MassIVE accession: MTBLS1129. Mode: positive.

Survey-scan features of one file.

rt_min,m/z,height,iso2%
0.37,98.983,1.0e5,-
0.38,134.119,1.0e6,-
0.38,116.071,2.8e5,-
0.38,102.091,1.2e5,-
0.40,361.185,1.4e5,4
0.40,214.067,7.6e4,-
0.44,177.957,1.0e5,-
0.52,84.960,9.3e5,-
0.52,298.045,9.8e4,-
0.54,113.036,3.4e5,-
0.54,361.185,1.6e5,2
0.56,169.037,7.4e5,-
0.56,219.020,1.3e5,-
0.56,174.995,1.2e5,-
0.56,204.123,8.2e4,-
0.57,123.058,9.5e5,-
0.58,133.033,4.7e5,3
0.58,150.061,1.8e5,-
0.60,220.999,1.2e5,-
0.60,137.049,3.3e6,-
0.60,159.030,1.7e5,-
0.60,247.141,1.0e5,-
0.60,119.037,7.6e4,-
0.66,150.078,8.6e4,-
0.67,282.122,3.2e5,-
0.68,153.042,2.3e6,-
0.68,136.016,1.4e5,-
0.68,236.995,9.6e4,-
0.68,130.050,6.7e4,-
0.69,348.072,1.3e5,-
0.69,110.036,8.3e4,-
0.77,143.998,8.2e4,-
0.79,206.049,7.4e4,5
0.83,329.031,9.3e4,2
0.83,329.027,9.1e4,-
0.85,267.059,2.6e5,-
0.86,136.078,1.2e6,-
0.86,165.057,7.3e5,1
0.86,182.084,5.7e5,1
0.86,123.046,4.6e5,-
